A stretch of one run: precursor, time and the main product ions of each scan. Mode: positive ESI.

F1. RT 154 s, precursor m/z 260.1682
84.045,31.2
87.074,13.9
101.083,13.5
109.097,15.6
113.037,24.5
113.965,19.0
125.957,13.1
127.979,13.9
130.050,100.0
131.048,21.1
135.955,13.5
142.095,16.5
147.076,86.5
149.004,14.3
154.961,13.1
158.096,13.1
159.004,21.5
159.970,31.2
161.014,12.7
169.099,14.3
173.987,18.1
176.984,63.7
176.993,24.5
177.979,33.3
178.999,24.5
185.981,25.3
189.020,14.3
197.013,21.1
197.135,13.9
201.140,12.2
204.020,12.2
207.973,14.3
213.122,55.3
230.009,22.8
243.159,13.5
244.105,13.1

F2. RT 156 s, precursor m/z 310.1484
87.013,14.6
91.055,100.0
95.086,16.6
102.008,11.5
113.011,11.5
115.977,15.3
119.089,21.7
130.060,26.1
136.042,18.5
136.076,43.9
136.094,15.3
137.082,15.9
139.113,16.6
147.074,63.7
149.026,16.6
162.075,12.7
165.056,14.0
172.951,14.6
176.087,15.9
184.951,16.6
204.946,22.9
209.880,15.9
219.210,16.6
221.024,17.8
224.928,13.4
226.013,14.0
230.984,18.5
233.866,17.2
234.121,15.9
234.991,17.8
248.164,19.1
254.098,15.9
260.304,19.1
263.955,21.0
277.882,14.0
300.116,19.1

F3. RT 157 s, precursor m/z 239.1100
82.064,7.3
84.044,54.6
92.047,5.5
93.032,13.0
93.057,5.7
103.055,4.5
107.049,8.1
108.045,13.2
110.060,100.0
111.042,5.7
115.054,4.0
125.031,4.1
130.051,30.3
136.957,10.3
154.962,7.2
162.969,9.6
175.085,9.5
176.071,11.8
178.994,4.2
188.929,4.9
192.066,18.5
192.082,5.4
222.074,66.9
223.082,9.7

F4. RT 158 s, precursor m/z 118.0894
90.949,15.6
96.073,12.9
116.043,16.7
118.086,100.0

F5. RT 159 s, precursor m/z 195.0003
95.050,10.5
107.049,58.4
108.070,9.1
119.069,6.4
133.073,11.5
134.078,6.4
135.045,100.0
135.056,28.7
135.871,4.1
136.050,9.8
137.918,4.4
146.055,10.1
152.084,8.8
161.092,10.5
165.080,8.4
169.039,8.4
174.094,10.8
176.071,7.4

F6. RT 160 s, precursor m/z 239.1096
84.044,66.8
102.055,4.4
108.044,8.9
110.060,100.0
111.064,6.8
130.050,32.6
175.088,8.5
176.069,7.1
193.099,6.5
222.077,63.3
222.099,7.6
223.081,5.7

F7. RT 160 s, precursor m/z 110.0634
92.052,26.2
93.039,43.7
93.061,28.1
94.042,27.2
105.972,6.8
110.063,100.0

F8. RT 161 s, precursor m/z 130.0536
73.968,4.5
84.045,100.0
85.045,21.1
86.100,36.8
86.922,9.8
117.045,26.3
125.964,21.8

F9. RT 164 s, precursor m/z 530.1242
151.983,17.6
210.001,22.6
220.032,29.1
226.000,13.4
232.006,18.0
235.999,41.4
236.997,14.9
239.101,26.0
240.023,34.5
252.987,16.1
263.012,18.4
265.088,13.8
265.995,30.6
266.008,17.2
266.998,16.9
267.045,19.9
293.024,16.5
311.034,18.0
349.081,40.2
350.077,19.5
401.072,34.9
411.040,17.6
419.977,13.8
422.075,64.7
423.070,16.5
429.071,19.2
440.088,14.9
440.117,100.0
443.073,19.2
443.085,19.2
451.901,14.6
461.089,76.3
461.139,17.6
462.114,21.8
486.122,87.7
514.107,31.0

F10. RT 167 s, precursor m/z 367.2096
84.081,100.0
128.074,30.6
129.013,17.8
129.103,59.2
129.123,15.9
152.118,17.2
165.058,19.7
186.122,32.5
199.080,19.7
204.136,48.4
213.088,14.0
218.951,20.4
220.028,15.9
220.999,13.4
226.905,19.7
233.005,21.6
242.053,15.3
246.090,17.8
253.025,14.6
257.093,21.0
267.068,20.4
281.070,26.7
288.111,14.6
289.044,20.4
297.066,17.2
299.079,17.8
308.952,13.4
309.065,15.3
311.084,19.7
318.944,17.8
324.171,19.7
327.036,14.0
333.411,20.4
349.077,23.6
349.251,16.6
350.184,13.4

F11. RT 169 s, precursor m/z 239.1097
84.045,64.1
102.055,5.7
108.045,10.8
109.051,4.6
110.060,100.0
110.080,6.8
111.045,5.7
130.051,14.7
175.085,4.1
222.079,42.0
222.098,9.3
223.080,7.6

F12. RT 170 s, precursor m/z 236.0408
84.044,88.0
84.057,20.3
90.951,20.3
107.046,22.6
108.044,36.1
110.060,74.4
112.990,22.6
113.961,20.3
114.983,22.6
115.051,22.6
125.004,100.0
125.959,29.3
126.970,24.1
132.995,27.8
135.941,22.6
150.982,21.1
152.122,18.8
152.996,51.9
153.958,50.4
162.053,19.5
162.974,21.1
163.974,45.1
165.137,18.8
166.991,25.6
173.071,23.3
175.014,21.8
176.024,23.3
176.987,65.4
180.066,19.5
188.125,20.3
189.119,19.5
193.026,71.4
193.045,18.8
222.079,42.8
222.109,24.1
226.916,20.3

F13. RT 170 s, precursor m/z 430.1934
94.066,54.2
103.078,28.7
117.054,36.2
125.963,31.9
128.033,29.8
134.064,30.8
136.064,92.6
137.067,34.0
151.055,29.8
154.982,30.8
175.059,29.8
180.068,31.9
184.934,30.8
189.101,47.9
192.008,34.0
193.066,38.3
208.934,40.4
224.034,35.1
231.074,33.0
249.147,31.9
252.935,37.2
253.949,37.2
259.085,31.9
266.113,59.6
266.127,50.0
268.007,34.0
275.001,36.2
280.127,60.7
315.052,38.3
329.054,31.9
336.125,29.8
347.142,44.7
348.076,57.4
351.057,33.0
359.176,33.0
394.152,100.0

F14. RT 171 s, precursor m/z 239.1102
84.045,63.9
85.028,5.5
89.940,6.1
92.051,12.2
93.056,6.7
108.043,12.2
110.060,100.0
111.066,10.0
115.056,5.1
125.001,10.2
128.106,6.9
130.051,33.4
133.079,6.3
136.947,14.0
136.950,20.0
136.955,19.3
149.039,4.9
151.085,5.3
153.031,6.3
153.956,14.9
159.973,5.1
162.970,4.9
175.089,12.2
176.068,16.3
176.083,7.1
177.979,9.8
193.100,5.1
195.999,4.9
197.032,7.7
204.068,4.9
221.092,20.0
222.074,79.6
222.104,5.9
222.248,5.1
222.271,4.9
224.082,5.3

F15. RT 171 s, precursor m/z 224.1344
79.054,7.0
85.030,6.1
89.039,5.6
91.053,32.9
92.058,19.1
93.065,23.2
93.072,45.8
96.045,6.8
102.048,12.1
107.049,6.8
120.043,8.0
121.066,16.2
121.131,6.1
122.076,8.2
134.064,7.3
135.044,8.5
142.872,5.8
145.078,6.3
148.084,5.6
149.035,6.3
150.980,7.0
150.993,9.7
153.073,7.7
162.057,8.0
162.092,7.3
163.043,8.2
164.043,7.5
165.056,100.0
165.067,22.0
165.077,14.0
166.059,5.6
176.089,6.5
184.982,6.1
199.078,8.0
207.053,6.8
222.109,7.3

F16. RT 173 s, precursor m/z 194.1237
80.048,13.6
84.086,5.0
87.014,10.0
107.022,17.1
107.049,32.2
107.059,7.9
115.075,18.6
124.035,22.9
125.001,85.0
133.075,25.0
134.054,8.6
135.044,100.0
135.967,20.0
136.046,22.9
136.067,18.6
138.068,18.6
138.104,17.9
146.846,5.7
148.929,13.6
149.125,13.6
150.056,17.1
165.888,10.7
175.986,20.0
178.026,22.1
178.963,18.6
192.169,17.1
194.120,75.7

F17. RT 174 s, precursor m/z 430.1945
84.041,50.0
121.075,24.5
126.054,25.5
136.064,59.1
164.063,32.7
169.115,39.1
174.988,27.3
175.085,29.1
189.100,47.3
212.090,37.3
216.073,28.2
221.085,40.9
222.107,25.5
223.933,29.1
229.066,29.1
231.074,25.5
244.012,34.5
260.030,24.5
266.065,25.5
266.113,48.2
274.088,51.8
284.975,24.5
286.027,54.5
301.983,40.0
310.054,31.8
313.950,25.5
346.137,26.4
347.027,40.0
347.912,40.9
348.982,28.2
358.141,27.3
374.107,25.5
377.103,27.3
395.169,30.0
412.167,100.0
428.046,36.4

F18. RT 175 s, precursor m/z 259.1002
84.044,100.0
84.058,21.2
85.030,5.9
85.049,12.0
86.093,5.9
102.057,12.4
103.083,7.6
113.037,7.5
113.050,5.9
113.968,6.3
130.050,53.3
131.975,11.4
132.995,11.4
136.951,17.1
146.989,6.7
147.078,14.9
147.094,6.5
148.062,50.4
149.060,7.8
153.961,22.0
153.974,6.3
155.078,6.7
155.940,7.1
158.974,17.1
159.970,18.0
168.089,8.6
173.091,7.3
176.985,18.0
188.923,9.2
195.092,6.3
213.079,7.3
213.096,8.4
219.025,11.6
235.003,6.7
241.077,25.1
243.133,6.9

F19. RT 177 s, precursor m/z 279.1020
100.967,5.0
114.983,5.1
118.943,6.9
121.029,9.3
132.994,7.6
133.022,6.4
135.949,6.9
136.954,18.1
148.989,18.5
149.022,69.1
150.030,6.3
150.967,6.8
153.957,45.9
154.965,11.1
159.986,7.1
160.986,6.3
162.967,10.9
173.049,11.5
176.983,100.0
177.028,5.4
179.002,28.3
179.018,5.8
194.993,32.9
195.994,15.1
196.005,15.4
197.012,16.4
201.044,8.1
203.001,16.1
203.020,11.1
205.011,5.2
205.028,5.4
219.033,9.4
219.056,6.7
221.011,6.4
221.045,5.9
236.042,9.6

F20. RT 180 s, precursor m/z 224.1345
79.057,11.8
91.024,9.0
91.053,69.0
92.056,7.5
93.069,82.4
93.081,13.3
94.076,12.9
95.053,9.4
95.084,10.6
102.047,11.0
103.053,18.4
104.059,9.4
107.049,9.0
116.967,11.4
118.040,13.3
118.965,7.8
119.049,19.6
119.069,14.9
120.056,13.7
121.066,63.5
121.077,9.8
122.977,9.0
135.119,9.8
138.071,14.1
138.952,10.6
153.092,9.4
159.056,10.6
163.031,9.0
165.055,100.0
166.057,17.6
171.019,11.8
191.072,12.9
205.146,11.0
222.033,7.8
222.100,7.8
222.111,11.0

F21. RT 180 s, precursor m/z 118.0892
118.064,9.7
118.085,100.0
118.099,12.7
118.108,5.7

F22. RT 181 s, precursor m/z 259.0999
81.039,14.1
84.044,95.0
86.059,13.7
114.073,12.6
114.092,71.8
115.093,16.4
116.965,13.7
118.941,25.2
130.047,24.4
131.114,72.1
132.995,21.0
134.954,14.5
136.955,12.6
138.091,37.4
140.928,15.6
148.062,32.1
148.998,13.0
149.984,23.3
153.955,21.4
155.117,58.4
159.971,13.0
162.088,12.6
164.082,13.7
174.986,29.8
176.984,30.2
177.001,23.3
185.983,28.6
191.001,20.6
195.077,12.2
197.117,17.6
197.128,100.0
197.150,21.4
203.994,35.1
204.948,13.0
243.137,63.0
244.139,14.5

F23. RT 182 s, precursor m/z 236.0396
81.033,16.0
89.962,18.4
90.951,16.0
100.973,17.8
104.986,16.0
106.994,15.3
114.985,33.1
120.969,16.6
121.080,14.1
125.001,44.2
134.066,16.6
135.946,14.1
135.971,18.4
136.953,20.9
136.980,19.0
139.078,15.3
147.024,14.7
148.990,47.9
149.062,18.4
152.998,51.5
158.987,14.7
161.982,41.7
162.951,17.8
174.976,20.9
176.981,44.8
176.985,87.1
176.989,50.3
177.002,15.3
187.106,15.3
193.027,100.0
194.993,16.0
195.997,19.6
197.032,22.1
199.999,29.4
207.082,17.2
224.059,19.0

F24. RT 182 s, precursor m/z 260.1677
84.044,27.9
84.063,4.9
96.043,18.4
114.091,100.0
114.100,32.5
115.095,9.7
119.062,4.7
123.942,4.9
125.963,7.4
130.049,11.2
131.118,49.8
131.131,7.4
139.093,7.0
148.059,17.2
148.986,7.4
153.956,10.7
155.120,22.9
158.974,10.7
159.969,5.7
163.977,10.4
176.985,21.7
177.076,4.9
177.979,15.6
178.997,6.6
184.097,5.4
190.963,5.3
194.992,12.6
196.137,5.0
197.130,68.4
198.133,11.8
202.999,6.4
206.932,5.0
221.974,5.4
242.150,8.3
243.135,25.0
243.156,10.8

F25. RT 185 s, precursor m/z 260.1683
84.043,12.7
84.072,4.3
107.951,4.1
114.092,100.0
115.092,4.3
118.942,8.6
130.049,6.9
131.118,54.3
131.975,10.9
131.988,5.2
132.136,7.1
136.950,4.2
136.959,4.6
138.085,10.6
138.093,13.3
153.957,6.4
155.116,25.2
163.973,4.6
176.985,11.9
185.986,4.8
187.087,4.3
194.060,4.6
194.983,4.3
195.016,6.0
196.144,7.8
197.129,56.4
197.153,7.1
197.164,6.0
198.132,7.9
199.135,5.3
202.020,4.9
213.090,4.2
220.028,4.6
242.148,8.7
243.133,27.7
244.141,6.9

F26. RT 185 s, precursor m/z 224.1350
81.029,7.8
91.055,78.1
92.056,9.6
93.070,52.5
95.048,9.3
103.056,9.6
105.047,6.6
119.048,15.9
120.912,9.9
121.065,37.5
121.082,10.2
122.071,7.8
123.040,9.3
135.046,17.7
162.098,8.4
163.037,6.0
164.982,6.6
165.054,100.0
165.117,6.6
166.059,9.0
167.968,6.0
170.953,9.3
175.852,8.1
176.087,10.8
177.104,9.6
180.963,7.2
182.962,7.8
185.105,9.0
193.988,8.1
195.997,8.7

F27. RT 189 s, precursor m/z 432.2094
84.044,4.4
121.076,49.3
130.050,5.9
187.085,9.2
232.108,29.2
233.090,7.8
250.119,100.0
251.121,11.7
266.115,4.6
430.183,7.3

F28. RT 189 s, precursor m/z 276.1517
90.948,5.7
113.074,5.6
130.980,9.7
132.100,4.7
132.995,11.8
136.952,12.9
144.969,4.8
149.017,4.6
150.966,6.7
153.953,14.6
153.987,4.6
154.963,7.6
162.967,6.9
167.000,6.3
167.031,4.5
174.986,6.9
176.986,100.0
177.990,8.4
178.995,6.7
186.023,5.5
188.173,4.6
191.002,4.6
194.996,20.5
195.011,8.2
203.002,17.7
204.005,4.2
219.054,7.1
230.140,18.1
236.040,8.6
236.053,4.1
238.104,4.1

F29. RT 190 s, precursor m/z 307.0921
84.044,100.0
85.038,6.7
96.044,5.3
100.021,4.3
112.022,5.5
114.053,7.5
129.066,4.7
130.050,78.2
131.046,21.2
140.016,8.8
142.050,10.9
153.063,4.9
155.083,4.6
162.025,4.4
170.029,4.7
177.034,53.3
178.036,5.2
179.048,33.6
179.060,7.3
180.056,4.1
185.037,19.7
199.069,12.5
209.005,9.9
211.021,11.1
215.047,4.5
231.044,68.7
232.046,6.4
233.057,9.1
233.075,4.8
235.021,41.7
237.015,5.2
243.044,20.9
245.057,6.0
257.076,21.2
288.064,5.6
289.051,4.4

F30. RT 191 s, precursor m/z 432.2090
84.046,5.1
104.050,7.6
121.077,49.2
122.079,7.0
130.050,4.2
186.103,7.9
187.089,10.0
232.107,28.8
233.092,6.1
233.109,5.1
250.120,100.0
251.121,12.1
266.111,5.0

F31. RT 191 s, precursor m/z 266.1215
84.045,35.6
85.047,6.8
92.050,37.0
102.057,4.9
109.075,5.1
120.045,39.1
121.054,26.1
130.052,29.0
130.065,8.4
131.052,4.1
131.062,13.2
132.071,4.7
137.071,100.0
138.075,8.0
147.092,26.2
175.087,61.6
176.083,4.3
186.056,4.2
203.083,32.4
203.105,4.1
204.084,7.4
221.098,6.5
231.079,4.3
248.102,8.5
249.084,5.2
249.098,6.2
249.115,5.4

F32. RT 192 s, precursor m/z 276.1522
103.039,4.5
132.997,8.1
136.955,10.6
149.024,9.3
153.956,7.3
158.029,4.6
158.976,13.7
165.017,4.4
167.002,6.5
173.061,6.7
176.986,100.0
178.996,6.2
194.992,15.2
195.005,13.1
195.997,6.1
196.084,4.9
197.012,7.2
199.998,11.0
201.047,5.4
203.001,33.5
219.032,5.9
219.061,6.1
221.009,8.1
224.056,9.6
230.141,9.2
236.035,17.9
238.052,6.4

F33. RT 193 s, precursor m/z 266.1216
84.044,62.4
85.050,4.5
92.049,54.5
93.055,7.8
109.079,4.4
120.044,48.2
121.053,27.7
121.068,5.0
130.049,34.5
130.063,8.9
131.062,10.4
132.069,8.6
137.072,100.0
138.073,6.5
145.077,5.6
147.092,19.3
175.087,76.6
176.090,14.3
202.099,6.4
203.083,26.4
203.113,4.6
204.084,6.7
204.093,5.7
221.090,7.7
248.103,18.8
249.087,12.6

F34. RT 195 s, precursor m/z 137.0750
91.054,8.6
92.050,100.0
107.044,9.6
108.064,9.0
108.081,10.0
120.048,11.0
121.052,22.3
121.061,10.6
135.059,8.6

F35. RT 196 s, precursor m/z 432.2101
104.049,5.5
121.077,52.3
186.102,5.1
187.085,5.9
232.108,28.7
232.127,4.6
233.094,7.4
250.118,100.0
251.122,18.2

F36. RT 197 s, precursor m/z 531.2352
130.050,7.9
137.071,23.2
175.087,12.4
203.083,12.8
248.103,8.1
249.086,6.8
266.114,100.0
267.115,10.0
267.118,9.9

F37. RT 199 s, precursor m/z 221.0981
91.053,17.7
92.050,23.4
93.069,18.4
94.061,17.1
95.050,17.7
104.048,35.4
104.058,20.3
108.051,21.5
108.955,19.0
109.962,19.0
116.992,17.7
119.059,27.2
121.066,20.3
130.063,61.4
134.009,17.1
135.944,33.5
136.954,36.1
136.967,23.4
138.057,24.7
142.980,24.0
146.981,18.4
149.020,23.4
153.959,28.5
154.994,20.9
157.086,19.0
158.063,20.9
159.055,26.6
159.074,20.9
159.089,20.9
159.971,21.5
160.972,20.9
162.967,24.0
175.087,100.0
175.104,35.4
177.987,17.7
181.982,17.7

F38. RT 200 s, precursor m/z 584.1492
142.991,15.5
147.970,16.4
147.981,13.2
189.109,13.2
221.004,15.5
232.109,15.5
234.030,14.1
234.970,13.6
247.020,14.1
256.044,16.4
265.032,15.0
266.068,15.9
266.109,100.0
267.116,29.1
278.092,13.6
284.031,32.3
285.979,16.8
292.032,13.6
294.051,21.4
308.060,14.1
316.972,27.7
338.039,23.2
348.071,14.1
401.165,14.1
448.072,16.8
449.081,43.2
465.111,14.6
471.056,14.6
480.358,15.0
486.092,14.6
487.129,14.1
497.096,20.9
550.124,25.0
552.535,15.5
567.129,29.5
581.401,14.1

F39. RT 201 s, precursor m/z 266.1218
84.045,80.7
85.048,5.0
92.049,57.3
93.056,5.1
109.076,11.1
120.045,46.7
121.051,32.1
129.067,4.3
130.049,43.8
130.068,14.2
131.060,11.3
132.069,7.9
137.071,100.0
138.073,10.4
145.075,5.5
147.054,4.9
147.091,28.4
148.093,4.9
175.088,72.3
175.112,4.3
176.090,14.2
186.056,4.9
203.082,51.8
204.086,5.6
221.089,5.1
248.105,18.1
249.087,13.7
249.101,7.5
250.087,4.7

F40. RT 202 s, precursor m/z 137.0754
92.049,100.0
93.018,28.1
93.069,23.1
111.057,28.1
120.041,19.8
121.053,26.4
121.061,18.2
124.960,20.7
137.074,66.1
